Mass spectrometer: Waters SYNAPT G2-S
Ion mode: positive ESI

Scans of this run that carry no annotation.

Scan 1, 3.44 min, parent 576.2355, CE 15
{104.108, 8}
{576.235, 999}

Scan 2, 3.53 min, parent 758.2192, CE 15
{125.000, 43}
{147.066, 103}
{149.045, 59}
{184.074, 999}
{185.077, 42}
{207.031, 77}
{221.084, 138}
{246.180, 58}
{266.997, 53}
{281.051, 433}
{282.053, 95}
{283.053, 68}
{326.967, 58}
{341.019, 188}
{342.018, 85}
{355.069, 106}
{356.069, 31}
{357.067, 33}
{415.035, 54}
{429.088, 73}
{503.101, 39}
{758.222, 39}

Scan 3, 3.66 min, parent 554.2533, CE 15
{104.108, 58}
{163.978, 45}
{411.229, 206}
{412.234, 57}
{429.239, 319}
{430.243, 75}
{499.221, 114}
{500.220, 300}
{500.231, 109}
{501.224, 96}
{502.223, 49}
{518.228, 396}
{518.238, 209}
{519.235, 142}
{520.231, 55}
{536.242, 548}
{537.235, 60}
{537.248, 131}
{538.231, 32}
{538.243, 30}
{538.252, 42}
{554.252, 999}

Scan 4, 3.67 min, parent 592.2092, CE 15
{554.247, 18}
{592.209, 999}

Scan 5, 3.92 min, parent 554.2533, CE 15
{104.108, 182}
{163.979, 68}
{411.228, 189}
{412.233, 68}
{413.226, 26}
{429.239, 374}
{430.243, 96}
{431.242, 33}
{497.207, 26}
{499.220, 217}
{500.220, 487}
{501.223, 112}
{502.224, 34}
{518.231, 571}
{519.234, 170}
{520.239, 60}
{536.243, 690}
{537.241, 143}
{537.253, 74}
{538.240, 103}
{539.239, 26}
{554.251, 999}

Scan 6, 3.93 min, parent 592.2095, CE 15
{532.245, 6}
{592.210, 999}

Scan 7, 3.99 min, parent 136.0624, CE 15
{100.069, 22}
{100.112, 24}
{100.939, 26}
{105.076, 31}
{108.062, 21}
{109.049, 38}
{111.011, 41}
{111.114, 26}
{112.104, 76}
{112.870, 26}
{114.126, 38}
{116.078, 21}
{116.841, 46}
{117.005, 26}
{117.111, 22}
{119.035, 999}
{120.040, 21}
{121.049, 24}
{122.084, 27}
{133.109, 23}
{136.062, 647}

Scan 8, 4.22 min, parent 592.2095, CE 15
{592.209, 999}

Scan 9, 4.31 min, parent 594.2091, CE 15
{104.108, 8}
{126.025, 7}
{159.120, 8}
{185.095, 16}
{185.101, 15}
{186.108, 8}
{199.147, 8}
{211.116, 7}
{310.308, 8}
{313.270, 12}
{395.256, 16}
{413.265, 12}
{414.165, 7}
{484.245, 12}
{518.225, 9}
{520.273, 11}
{537.245, 7}
{538.278, 15}
{552.305, 29}
{553.309, 9}
{554.249, 34}
{594.209, 999}

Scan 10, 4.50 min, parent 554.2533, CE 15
{104.107, 115}
{163.978, 91}
{411.230, 239}
{412.232, 68}
{429.240, 396}
{430.243, 84}
{431.241, 54}
{499.221, 146}
{500.220, 384}
{501.225, 135}
{502.213, 32}
{502.227, 39}
{518.232, 519}
{519.229, 74}
{519.239, 110}
{520.233, 72}
{521.226, 19}
{536.243, 578}
{537.248, 162}
{538.243, 85}
{539.246, 21}
{554.253, 999}

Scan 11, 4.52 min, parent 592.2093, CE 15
{554.250, 5}
{592.209, 999}

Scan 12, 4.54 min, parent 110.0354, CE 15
{102.124, 894}
{103.975, 789}
{105.137, 999}

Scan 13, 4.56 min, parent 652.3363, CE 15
{119.036, 21}
{126.022, 38}
{137.046, 999}
{138.043, 21}
{138.050, 56}
{209.131, 29}
{227.145, 36}
{319.244, 57}
{337.253, 116}
{338.257, 27}
{462.266, 251}
{463.269, 83}
{463.276, 45}
{464.269, 32}
{480.278, 84}
{481.283, 26}

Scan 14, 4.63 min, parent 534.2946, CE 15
{104.107, 999}
{105.112, 87}
{148.005, 271}
{184.073, 39}
{281.051, 169}
{282.053, 42}
{319.247, 37}
{337.255, 92}
{359.234, 44}
{395.255, 110}
{413.268, 206}
{462.270, 72}
{463.269, 87}
{475.220, 865}
{476.222, 188}
{476.236, 45}
{477.217, 36}
{477.224, 65}
{484.248, 359}
{502.257, 219}
{520.265, 191}
{534.294, 500}

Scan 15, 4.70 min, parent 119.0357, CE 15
{119.035, 999}

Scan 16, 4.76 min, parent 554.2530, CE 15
{104.107, 94}
{163.980, 140}
{411.219, 80}
{411.231, 404}
{412.233, 90}
{429.240, 560}
{430.247, 86}
{431.243, 53}
{499.225, 59}
{500.219, 737}
{501.216, 199}
{501.232, 50}
{518.230, 750}
{519.234, 200}
{520.230, 96}
{520.241, 56}
{536.229, 178}
{536.242, 611}
{537.242, 227}
{538.244, 197}
{554.248, 999}
{554.261, 285}

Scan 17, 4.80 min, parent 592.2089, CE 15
{105.070, 5}
{120.968, 9}
{185.100, 8}
{207.996, 5}
{458.043, 5}
{487.219, 14}
{487.227, 10}
{488.228, 6}
{491.215, 6}
{500.212, 5}
{505.231, 56}
{506.229, 7}
{513.200, 6}
{530.126, 5}
{533.211, 5}
{554.243, 17}
{592.209, 999}

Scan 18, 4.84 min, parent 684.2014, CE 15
{147.067, 259}
{149.046, 56}
{207.033, 422}
{221.084, 370}
{222.088, 61}
{266.999, 321}
{281.050, 192}
{282.048, 57}
{324.992, 54}
{325.986, 50}
{341.018, 999}
{342.013, 84}
{342.023, 143}
{343.017, 185}
{355.069, 333}
{356.070, 71}
{400.985, 113}
{402.976, 49}
{429.086, 398}
{430.089, 222}
{431.087, 78}
{684.197, 87}

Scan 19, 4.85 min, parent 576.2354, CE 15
{116.103, 5}
{125.001, 5}
{170.108, 5}
{184.075, 15}
{185.076, 8}
{189.811, 11}
{222.086, 7}
{249.171, 6}
{264.105, 8}
{269.102, 8}
{281.049, 6}
{281.056, 7}
{359.150, 6}
{500.358, 5}
{535.588, 6}
{536.313, 13}
{559.228, 6}
{561.352, 6}
{576.236, 999}

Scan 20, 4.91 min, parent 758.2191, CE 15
{125.000, 66}
{147.066, 330}
{184.073, 632}
{207.032, 201}
{221.085, 319}
{222.084, 74}
{265.019, 99}
{266.996, 90}
{281.051, 999}
{282.051, 185}
{283.050, 148}
{326.967, 123}
{327.964, 69}
{341.017, 519}
{342.017, 199}
{343.016, 90}
{355.068, 167}
{415.038, 152}
{417.035, 66}
{429.093, 80}
{430.090, 71}
{503.107, 177}

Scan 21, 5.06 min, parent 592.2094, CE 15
{184.074, 8}
{185.098, 9}
{505.226, 11}
{552.306, 9}
{552.318, 8}
{592.210, 999}

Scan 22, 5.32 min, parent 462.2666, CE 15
{117.070, 193}
{119.086, 271}
{126.023, 725}
{133.103, 296}
{145.101, 395}
{155.086, 181}
{157.101, 331}
{159.117, 445}
{169.101, 203}
{183.118, 287}
{185.133, 258}
{199.149, 472}
{208.063, 267}
{209.133, 701}
{211.147, 209}
{213.162, 189}
{227.143, 383}
{227.180, 213}
{319.244, 557}
{337.254, 999}
{338.255, 251}
{462.265, 744}

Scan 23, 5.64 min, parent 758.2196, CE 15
{147.066, 165}
{149.048, 113}
{184.074, 298}
{207.033, 167}
{221.085, 383}
{222.084, 63}
{266.999, 84}
{281.051, 999}
{282.052, 350}
{283.051, 118}
{299.059, 68}
{326.965, 189}
{341.018, 534}
{342.018, 175}
{343.016, 72}
{355.071, 152}
{415.036, 175}
{416.036, 88}
{429.084, 111}
{430.094, 86}
{431.087, 62}
{758.214, 73}

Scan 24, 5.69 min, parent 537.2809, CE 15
{109.027, 41}
{147.068, 51}
{148.002, 45}
{155.010, 208}
{155.014, 143}
{156.097, 31}
{184.075, 58}
{193.926, 48}
{243.024, 35}
{248.988, 42}
{264.126, 33}
{281.046, 141}
{282.054, 81}
{313.274, 999}
{314.276, 224}
{383.072, 44}
{384.282, 37}
{401.269, 35}
{440.848, 33}
{485.249, 45}
{520.272, 42}
{537.280, 34}

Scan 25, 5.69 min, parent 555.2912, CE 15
{109.102, 56}
{123.118, 24}
{125.001, 23}
{155.011, 837}
{156.010, 41}
{161.019, 123}
{239.234, 38}
{313.275, 999}
{314.276, 261}
{317.061, 41}
{393.239, 57}
{401.286, 44}
{403.298, 24}
{537.272, 46}

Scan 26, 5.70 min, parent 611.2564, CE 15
{154.122, 82}
{192.959, 71}
{222.085, 94}
{256.231, 77}
{258.155, 87}
{266.999, 405}
{267.997, 130}
{275.180, 75}
{281.055, 137}
{311.261, 73}
{326.960, 82}
{355.064, 111}
{355.072, 427}
{356.071, 251}
{375.159, 85}
{400.982, 98}
{401.984, 97}
{431.192, 73}
{432.188, 101}
{473.332, 69}
{473.343, 83}
{611.259, 999}

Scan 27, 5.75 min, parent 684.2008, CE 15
{147.065, 121}
{207.029, 129}
{207.035, 187}
{221.081, 159}
{221.086, 188}
{242.727, 78}
{266.999, 146}
{268.000, 56}
{281.050, 214}
{282.055, 95}
{324.990, 61}
{341.018, 999}
{342.018, 306}
{343.013, 211}
{355.067, 314}
{356.066, 57}
{384.958, 61}
{400.982, 194}
{429.089, 531}
{430.091, 190}
{431.088, 75}
{684.196, 113}

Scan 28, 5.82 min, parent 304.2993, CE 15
{138.058, 29}
{150.055, 40}
{160.131, 34}
{176.105, 44}
{192.139, 35}
{194.087, 29}
{203.968, 53}
{204.124, 38}
{206.140, 38}
{212.238, 844}
{213.242, 84}
{219.151, 27}
{222.148, 33}
{225.096, 31}
{232.134, 45}
{244.167, 27}
{245.164, 29}
{250.968, 39}
{262.181, 28}
{290.174, 38}
{290.183, 43}
{304.299, 999}

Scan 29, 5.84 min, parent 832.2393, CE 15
{147.066, 330}
{207.033, 176}
{208.035, 172}
{221.085, 470}
{266.999, 570}
{281.045, 304}
{281.051, 955}
{326.966, 132}
{341.013, 157}
{341.023, 142}
{342.019, 133}
{355.067, 999}
{355.076, 406}
{355.263, 375}
{355.273, 124}
{356.070, 371}
{356.077, 180}
{357.067, 169}
{400.983, 175}
{401.983, 112}
{429.089, 133}
{832.242, 147}

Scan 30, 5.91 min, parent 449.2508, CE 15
{105.069, 441}
{117.069, 489}
{121.066, 471}
{129.074, 490}
{131.086, 647}
{133.103, 510}
{143.087, 382}
{271.064, 764}
{272.060, 730}
{272.068, 604}
{276.155, 471}
{295.975, 480}
{297.201, 451}
{305.156, 422}
{347.138, 451}
{385.193, 432}
{391.087, 441}
{400.985, 441}
{406.174, 451}
{411.216, 598}
{443.991, 373}
{449.255, 999}

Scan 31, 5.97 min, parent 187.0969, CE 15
{100.023, 627}
{107.086, 488}
{115.052, 768}
{115.056, 859}
{118.064, 906}
{122.060, 604}
{123.092, 441}
{127.056, 906}
{129.067, 441}
{131.050, 488}
{138.115, 627}
{143.086, 813}
{145.068, 534}
{148.073, 511}
{148.109, 999}
{149.046, 441}
{155.088, 534}
{159.096, 813}
{171.075, 527}
{171.081, 404}
{171.116, 581}
{172.091, 465}

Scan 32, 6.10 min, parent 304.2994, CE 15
{112.111, 51}
{117.033, 44}
{134.094, 41}
{135.073, 33}
{150.096, 40}
{161.110, 33}
{162.087, 34}
{176.072, 82}
{176.115, 43}
{180.783, 34}
{206.118, 42}
{212.238, 890}
{213.241, 145}
{230.152, 56}
{242.113, 43}
{246.150, 45}
{251.049, 47}
{262.174, 38}
{262.183, 239}
{263.180, 35}
{272.163, 184}
{304.298, 999}

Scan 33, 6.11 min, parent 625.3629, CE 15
{127.086, 85}
{142.087, 47}
{155.083, 109}
{177.086, 101}
{181.095, 96}
{184.097, 69}
{185.089, 60}
{238.120, 74}
{243.118, 70}
{256.128, 53}
{261.127, 577}
{262.129, 86}
{274.139, 240}
{309.157, 51}
{335.172, 177}
{353.181, 68}
{359.108, 83}
{489.318, 106}
{527.386, 999}
{528.387, 259}
{528.400, 100}
{625.370, 59}

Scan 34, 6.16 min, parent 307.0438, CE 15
{101.106, 458}
{131.085, 605}
{143.087, 524}
{152.073, 999}
{152.807, 387}
{155.117, 500}
{167.971, 403}
{170.081, 387}
{175.000, 381}
{221.163, 387}
{232.139, 420}
{233.102, 395}
{236.132, 492}
{250.969, 382}
{250.975, 523}
{252.023, 428}
{256.127, 379}
{262.177, 980}
{269.315, 405}
{272.162, 637}
{282.729, 484}
{290.179, 702}

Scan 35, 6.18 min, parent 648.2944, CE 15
{175.084, 15}
{184.072, 17}
{261.130, 15}
{303.142, 31}
{303.149, 18}
{331.143, 17}
{344.999, 127}
{347.170, 44}
{457.224, 22}
{469.217, 23}
{487.228, 70}
{549.363, 16}
{574.252, 53}
{574.263, 57}
{586.250, 17}
{586.267, 36}
{587.259, 18}
{604.271, 247}
{605.273, 90}
{606.289, 22}
{630.287, 29}
{648.295, 999}

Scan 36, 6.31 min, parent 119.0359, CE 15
{105.437, 365}
{119.035, 999}
{119.040, 532}

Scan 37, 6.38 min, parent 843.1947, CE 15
{174.993, 37}
{247.014, 58}
{249.027, 24}
{311.032, 999}
{312.036, 143}
{443.073, 129}
{711.152, 66}
{712.152, 21}
{843.182, 42}
{843.206, 57}

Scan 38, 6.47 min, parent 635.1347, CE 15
{174.992, 378}
{212.961, 92}
{235.014, 999}
{236.020, 116}
{237.981, 48}
{261.134, 62}
{311.030, 571}
{312.036, 66}
{328.075, 47}
{329.024, 370}
{345.001, 552}
{346.000, 175}
{346.996, 78}
{367.055, 127}
{438.156, 103}
{443.074, 68}
{455.176, 51}
{455.190, 68}
{500.222, 50}
{563.785, 46}
{628.961, 52}
{635.127, 53}

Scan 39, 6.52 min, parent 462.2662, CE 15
{105.069, 319}
{119.086, 324}
{126.022, 861}
{143.086, 347}
{145.102, 417}
{155.087, 223}
{157.102, 422}
{159.117, 461}
{169.101, 266}
{171.116, 292}
{183.117, 363}
{185.134, 284}
{199.148, 304}
{208.065, 212}
{209.133, 785}
{213.164, 270}
{225.165, 222}
{295.243, 221}
{319.242, 621}
{337.252, 999}
{338.256, 305}
{462.265, 913}

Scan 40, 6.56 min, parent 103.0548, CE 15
{101.225, 143}
{101.266, 161}
{103.055, 999}

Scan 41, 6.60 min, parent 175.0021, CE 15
{103.056, 551}
{104.048, 278}
{106.074, 333}
{107.036, 666}
{112.024, 444}
{121.076, 796}
{128.049, 999}
{129.072, 425}
{130.029, 370}
{132.059, 278}
{132.085, 962}
{133.065, 351}
{134.046, 481}
{135.038, 278}
{147.067, 314}
{151.049, 278}
{152.063, 703}
{162.091, 518}

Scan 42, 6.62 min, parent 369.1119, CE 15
{137.048, 70}
{158.028, 915}
{159.013, 81}
{159.028, 60}
{160.044, 893}
{176.039, 244}
{178.053, 220}
{186.024, 654}
{187.024, 188}
{198.967, 164}
{199.152, 59}
{204.032, 999}
{204.040, 191}
{205.038, 60}
{206.041, 58}
{210.974, 57}
{266.996, 117}
{267.005, 58}
{268.263, 178}
{324.326, 65}
{328.077, 67}
{369.111, 57}

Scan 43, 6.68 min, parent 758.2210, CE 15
{147.067, 243}
{149.045, 107}
{184.073, 484}
{207.032, 185}
{221.085, 357}
{222.089, 111}
{265.020, 186}
{267.000, 294}
{281.051, 999}
{282.052, 446}
{283.048, 193}
{299.138, 130}
{326.965, 293}
{327.966, 124}
{341.018, 535}
{342.016, 169}
{355.069, 164}
{415.037, 213}
{416.038, 109}
{429.089, 279}
{503.107, 135}
{758.213, 182}

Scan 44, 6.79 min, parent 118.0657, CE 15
{102.046, 144}
{103.053, 999}
{103.058, 419}
{103.141, 103}
{104.060, 930}
{118.064, 540}
{118.069, 525}

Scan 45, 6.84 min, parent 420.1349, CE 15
{163.981, 65}
{179.974, 43}
{207.964, 40}
{207.972, 289}
{208.029, 77}
{209.970, 58}
{223.054, 461}
{225.050, 29}
{252.278, 45}
{267.043, 41}
{267.142, 32}
{317.078, 28}
{332.771, 29}
{333.066, 999}
{334.073, 92}
{335.064, 49}
{335.071, 51}
{355.329, 29}
{361.064, 91}
{371.076, 38}
{383.910, 30}
{420.133, 97}

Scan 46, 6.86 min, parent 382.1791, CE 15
{125.017, 83}
{126.025, 272}
{127.029, 27}
{127.034, 22}
{128.021, 27}
{157.068, 43}
{170.074, 32}
{185.099, 999}
{186.102, 105}
{187.095, 28}
{338.191, 25}

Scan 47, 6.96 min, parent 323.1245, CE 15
{112.025, 127}
{118.034, 103}
{124.061, 146}
{125.006, 216}
{125.017, 519}
{135.065, 113}
{146.062, 103}
{150.073, 186}
{153.020, 125}
{154.070, 137}
{164.091, 120}
{182.015, 110}
{186.221, 155}
{219.059, 999}
{219.154, 106}
{223.061, 206}
{223.148, 120}
{235.052, 135}
{245.165, 108}
{265.024, 162}
{267.122, 122}
{287.173, 106}

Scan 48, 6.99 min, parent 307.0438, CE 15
{101.861, 491}
{110.062, 608}
{120.993, 566}
{122.071, 899}
{126.088, 516}
{144.997, 450}
{148.953, 458}
{171.083, 450}
{175.004, 666}
{179.913, 450}
{180.079, 475}
{181.012, 999}
{216.057, 491}
{216.123, 608}
{222.938, 899}
{223.059, 682}
{240.233, 541}
{247.068, 461}
{249.786, 483}
{261.091, 450}
{290.172, 462}
{307.046, 716}

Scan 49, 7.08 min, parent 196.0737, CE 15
{100.025, 137}
{113.999, 74}
{122.060, 79}
{125.073, 79}
{126.079, 226}
{142.050, 110}
{142.988, 84}
{154.126, 137}
{165.065, 95}
{165.111, 147}
{167.086, 189}
{169.080, 100}
{170.101, 147}
{185.106, 179}
{196.073, 999}

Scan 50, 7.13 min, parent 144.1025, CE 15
{102.055, 26}
{144.102, 999}

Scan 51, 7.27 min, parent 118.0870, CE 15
{101.916, 12}
{106.043, 6}
{106.945, 7}
{113.893, 13}
{114.018, 5}
{114.896, 16}
{118.087, 999}

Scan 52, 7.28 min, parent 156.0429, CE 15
{112.052, 454}
{112.191, 594}
{119.982, 636}
{137.020, 999}

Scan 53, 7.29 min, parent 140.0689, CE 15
{115.056, 433}
{125.614, 437}
{127.379, 782}
{138.364, 509}
{140.068, 999}

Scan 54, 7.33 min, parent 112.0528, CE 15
{102.925, 999}
{104.098, 973}
{105.029, 719}
{105.042, 803}
{110.091, 592}

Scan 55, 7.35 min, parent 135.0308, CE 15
{110.036, 999}
{119.031, 818}
{119.035, 938}
{120.017, 484}
{133.059, 454}

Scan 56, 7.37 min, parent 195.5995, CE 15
{111.043, 333}
{112.101, 932}
{115.054, 466}
{122.095, 441}
{126.090, 488}
{135.092, 377}
{137.070, 400}
{141.010, 311}
{146.065, 999}
{156.034, 664}
{157.039, 755}
{158.052, 444}
{162.056, 400}
{177.984, 417}
{183.118, 377}

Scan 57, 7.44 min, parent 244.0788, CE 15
{100.104, 755}
{112.006, 567}
{115.984, 648}
{118.104, 567}
{125.971, 783}
{128.108, 619}
{136.938, 999}
{137.025, 513}
{140.032, 567}
{153.049, 810}
{164.052, 621}
{168.080, 567}
{170.108, 594}
{174.873, 697}
{182.113, 567}
{182.973, 567}
{189.140, 810}
{200.128, 594}
{228.117, 918}
{230.152, 837}
{230.170, 891}
{232.923, 540}

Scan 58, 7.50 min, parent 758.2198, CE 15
{147.065, 132}
{147.070, 71}
{149.047, 105}
{184.074, 81}
{207.032, 144}
{221.084, 397}
{266.997, 80}
{281.052, 999}
{282.051, 305}
{283.042, 87}
{283.052, 81}
{326.964, 148}
{328.962, 66}
{341.018, 532}
{342.018, 215}
{343.009, 93}
{355.071, 155}
{415.032, 124}
{429.094, 100}
{503.106, 126}
{505.106, 76}
{758.217, 140}

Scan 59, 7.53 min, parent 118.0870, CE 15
{102.109, 33}
{103.063, 10}
{106.876, 11}
{108.128, 12}
{111.868, 11}
{111.957, 12}
{116.097, 26}
{118.088, 999}

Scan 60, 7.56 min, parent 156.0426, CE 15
{116.059, 513}
{120.005, 999}
{127.056, 621}
{141.069, 729}
{153.174, 594}
